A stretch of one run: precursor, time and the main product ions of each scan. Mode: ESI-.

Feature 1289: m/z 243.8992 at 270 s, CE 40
* m/z:61.9868 i:999
* m/z:99.9243 i:54
* m/z:100.9246 i:32
* m/z:115.9194 i:29
* m/z:151.9128 i:22
* m/z:158.8921 i:23
* m/z:159.8929 i:274
* m/z:197.9059 i:198
* m/z:200.8507 i:77
* m/z:243.8997 i:164

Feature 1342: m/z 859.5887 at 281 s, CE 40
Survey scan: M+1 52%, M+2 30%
* m/z:99.9245 i:23
* m/z:115.9194 i:999
* m/z:116.9273 i:28
* m/z:158.9746 i:273

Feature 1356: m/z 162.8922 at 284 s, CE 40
* m/z:68.9942 i:10
* m/z:92.9943 i:82
* m/z:94.9921 i:6
* m/z:116.9197 i:21
* m/z:118.9230 i:7
* m/z:118.9915 i:18
* m/z:121.0396 i:5
* m/z:142.9914 i:41
* m/z:145.8896 i:67
* m/z:162.8926 i:999

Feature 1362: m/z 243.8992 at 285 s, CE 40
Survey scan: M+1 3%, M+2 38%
* m/z:61.9868 i:999
* m/z:99.9244 i:61
* m/z:100.9245 i:38
* m/z:115.9195 i:47
* m/z:158.8922 i:20
* m/z:159.8929 i:286
* m/z:197.9059 i:200
* m/z:200.8506 i:98
* m/z:243.8997 i:181

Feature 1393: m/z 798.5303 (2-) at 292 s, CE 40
* m/z:168.0423 i:55
* m/z:224.0698 i:55
* m/z:227.2013 i:470
* m/z:255.2332 i:101
* m/z:279.2329 i:91
* m/z:303.2328 i:651
* m/z:452.2769 i:73
* m/z:738.5092 i:999
* m/z:1098.0968 i:52
* m/z:1175.2178 i:64

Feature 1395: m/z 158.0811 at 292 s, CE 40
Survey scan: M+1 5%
* m/z:58.0283 i:223
* m/z:98.0597 i:56
* m/z:100.9321 i:34
* m/z:114.0911 i:77
* m/z:115.9194 i:999
* m/z:116.0704 i:285
* m/z:116.9274 i:40
* m/z:140.0705 i:65
* m/z:141.8894 i:40
* m/z:158.0813 i:101

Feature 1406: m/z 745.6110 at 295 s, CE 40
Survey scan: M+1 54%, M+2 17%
* m/z:76.0636 i:107
* m/z:78.9575 i:999
* m/z:156.9316 i:107
* m/z:168.0425 i:145
* m/z:422.9842 i:108
* m/z:685.5264 i:814
* m/z:699.6051 i:213

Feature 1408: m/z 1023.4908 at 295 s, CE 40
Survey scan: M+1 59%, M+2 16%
* m/z:90.9221 i:296
* m/z:90.9320 i:919
* m/z:91.9300 i:912
* m/z:93.9454 i:298
* m/z:109.9406 i:195
* m/z:146.9223 i:245
* m/z:147.9200 i:183
* m/z:149.9357 i:999
* m/z:192.9283 i:171
* m/z:193.9262 i:544

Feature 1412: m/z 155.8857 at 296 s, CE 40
* m/z:58.0282 i:25
* m/z:63.9324 i:9
* m/z:69.0329 i:9
* m/z:70.0745 i:8
* m/z:84.0436 i:21
* m/z:106.9164 i:8
* m/z:139.8909 i:100
* m/z:155.8860 i:999

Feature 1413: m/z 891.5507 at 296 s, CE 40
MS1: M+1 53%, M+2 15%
* m/z:61.9868 i:999
* m/z:84.0694 i:28
* m/z:398.1490 i:27
* m/z:765.3199 i:27

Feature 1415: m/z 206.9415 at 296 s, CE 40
* m/z:92.9944 i:41
* m/z:116.9944 i:66
* m/z:118.9918 i:80
* m/z:148.8991 i:35
* m/z:162.9819 i:97
* m/z:164.8946 i:999
* m/z:166.9920 i:55
* m/z:174.8594 i:65
* m/z:186.9990 i:46
* m/z:206.9421 i:134

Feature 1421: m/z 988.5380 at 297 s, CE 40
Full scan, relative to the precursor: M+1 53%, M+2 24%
* m/z:100.9323 i:27
* m/z:115.9194 i:999
* m/z:158.9744 i:266

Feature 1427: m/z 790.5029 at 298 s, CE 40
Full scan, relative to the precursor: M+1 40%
* m/z:78.9576 i:516
* m/z:193.9364 i:178
* m/z:255.2343 i:689
* m/z:283.2424 i:345
* m/z:327.2337 i:999
* m/z:358.2013 i:166
* m/z:688.5823 i:176
* m/z:701.0590 i:172
* m/z:779.7174 i:196
* m/z:790.5062 i:632

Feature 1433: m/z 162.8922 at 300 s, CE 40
* m/z:68.9943 i:7
* m/z:92.9943 i:75
* m/z:118.9915 i:18
* m/z:119.0491 i:8
* m/z:142.9916 i:40
* m/z:143.0110 i:6
* m/z:145.8895 i:68
* m/z:162.8926 i:999

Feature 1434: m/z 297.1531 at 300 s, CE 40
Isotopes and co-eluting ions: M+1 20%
* m/z:62.9625 i:37
* m/z:183.0113 i:489
* m/z:184.0190 i:40
* m/z:188.9975 i:33
* m/z:197.0269 i:68
* m/z:216.0092 i:25
* m/z:228.9897 i:25
* m/z:256.9828 i:31
* m/z:257.0066 i:31
* m/z:297.1529 i:999

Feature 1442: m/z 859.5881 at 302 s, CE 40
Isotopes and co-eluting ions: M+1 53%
* m/z:70.0829 i:24
* m/z:115.9194 i:999
* m/z:116.9273 i:21
* m/z:158.9745 i:239

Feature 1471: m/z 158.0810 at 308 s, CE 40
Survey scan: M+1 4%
* m/z:58.0283 i:263
* m/z:98.0596 i:42
* m/z:100.9321 i:40
* m/z:114.0911 i:82
* m/z:115.9194 i:999
* m/z:116.0704 i:311
* m/z:116.9271 i:38
* m/z:140.0704 i:82
* m/z:141.8892 i:52
* m/z:158.0814 i:138

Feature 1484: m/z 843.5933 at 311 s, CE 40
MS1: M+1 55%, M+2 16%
* m/z:115.9194 i:999
* m/z:158.9747 i:268
* m/z:185.0067 i:23
* m/z:254.2890 i:25
* m/z:414.4433 i:27
* m/z:722.3403 i:33

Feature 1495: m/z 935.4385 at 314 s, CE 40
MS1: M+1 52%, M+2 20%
* m/z:78.9575 i:999
* m/z:196.0365 i:239
* m/z:270.9664 i:173
* m/z:279.2325 i:144
* m/z:280.2361 i:100
* m/z:533.1936 i:75
* m/z:535.2103 i:161
* m/z:579.1995 i:384
* m/z:627.2029 i:103
* m/z:843.4227 i:152

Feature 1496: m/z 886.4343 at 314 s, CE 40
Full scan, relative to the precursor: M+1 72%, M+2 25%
* m/z:78.9575 i:999
* m/z:99.9243 i:327
* m/z:115.9193 i:200
* m/z:179.8913 i:273
* m/z:196.8943 i:465
* m/z:279.2334 i:258
* m/z:542.1994 i:231
* m/z:826.3873 i:174
* m/z:868.4174 i:129
* m/z:886.4321 i:213

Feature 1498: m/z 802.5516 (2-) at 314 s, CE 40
* m/z:168.0416 i:46
* m/z:253.2174 i:222
* m/z:254.2207 i:221
* m/z:255.2236 i:47
* m/z:279.2325 i:462
* m/z:280.2367 i:431
* m/z:281.2389 i:202
* m/z:740.5303 i:43
* m/z:741.5277 i:90
* m/z:742.5320 i:999

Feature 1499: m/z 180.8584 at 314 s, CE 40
* m/z:68.9942 i:19
* m/z:79.9559 i:21
* m/z:92.9926 i:28
* m/z:132.9896 i:24
* m/z:136.9829 i:37
* m/z:140.9940 i:20
* m/z:161.0008 i:18
* m/z:163.8866 i:49
* m/z:164.8948 i:29
* m/z:180.8584 i:999

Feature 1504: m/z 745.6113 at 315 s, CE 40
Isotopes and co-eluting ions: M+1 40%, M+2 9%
* m/z:61.9865 i:116
* m/z:78.9575 i:327
* m/z:112.8596 i:127
* m/z:152.9945 i:232
* m/z:253.2185 i:320
* m/z:279.2350 i:127
* m/z:281.2495 i:999
* m/z:699.6097 i:158

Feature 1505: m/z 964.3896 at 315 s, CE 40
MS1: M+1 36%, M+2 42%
* m/z:78.9575 i:776
* m/z:115.9193 i:479
* m/z:121.9996 i:85
* m/z:158.9744 i:116
* m/z:162.8922 i:465
* m/z:171.8925 i:112
* m/z:241.8611 i:161
* m/z:242.8603 i:680
* m/z:604.1562 i:182
* m/z:932.4030 i:999

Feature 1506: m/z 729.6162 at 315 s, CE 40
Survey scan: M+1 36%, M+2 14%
* m/z:254.1073 i:794
* m/z:410.3004 i:944
* m/z:436.7767 i:786
* m/z:451.3200 i:768
* m/z:548.4309 i:796
* m/z:662.7063 i:944
* m/z:683.6216 i:999

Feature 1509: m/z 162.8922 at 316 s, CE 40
* m/z:91.0176 i:11
* m/z:92.9943 i:72
* m/z:114.9990 i:10
* m/z:116.9198 i:30
* m/z:118.9914 i:10
* m/z:119.0487 i:11
* m/z:142.9235 i:9
* m/z:142.9919 i:51
* m/z:145.8894 i:61
* m/z:162.8926 i:999

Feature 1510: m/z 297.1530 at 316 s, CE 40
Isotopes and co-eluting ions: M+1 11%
* m/z:62.9626 i:28
* m/z:183.0113 i:505
* m/z:184.0193 i:31
* m/z:197.0274 i:44
* m/z:216.0097 i:26
* m/z:228.9912 i:25
* m/z:256.9838 i:31
* m/z:257.0070 i:14
* m/z:276.9904 i:21
* m/z:297.1529 i:999

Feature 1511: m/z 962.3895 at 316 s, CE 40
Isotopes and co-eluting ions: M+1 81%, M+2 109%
* m/z:78.9575 i:552
* m/z:159.8931 i:171
* m/z:160.8914 i:245
* m/z:239.8609 i:191
* m/z:240.8598 i:375
* m/z:279.2339 i:86
* m/z:386.1282 i:68
* m/z:602.1564 i:137
* m/z:930.2302 i:86
* m/z:930.4019 i:999

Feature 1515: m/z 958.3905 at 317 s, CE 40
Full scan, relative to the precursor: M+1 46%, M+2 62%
* m/z:78.9575 i:532
* m/z:122.0006 i:117
* m/z:156.8936 i:484
* m/z:236.8612 i:700
* m/z:279.2322 i:141
* m/z:435.7470 i:115
* m/z:590.4263 i:109
* m/z:598.1583 i:134
* m/z:838.5418 i:107
* m/z:926.4005 i:999

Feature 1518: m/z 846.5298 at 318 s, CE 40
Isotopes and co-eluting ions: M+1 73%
* m/z:78.9575 i:287
* m/z:122.9832 i:89
* m/z:281.2486 i:896
* m/z:283.2436 i:373
* m/z:327.2338 i:999
* m/z:536.3033 i:142
* m/z:628.3964 i:88
* m/z:727.0259 i:105
* m/z:811.7618 i:106
* m/z:846.5372 i:573

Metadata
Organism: Mus musculus
Instrument: Thermo Q Exactive Plus Orbitrap
Material: heart
Genotype: Fgf21 floxed control (wild type)
Treatment: transverse aortic constriction
Method: negative ion mode, reversed phase C18
Time: 8 weeks post-surgery
Project: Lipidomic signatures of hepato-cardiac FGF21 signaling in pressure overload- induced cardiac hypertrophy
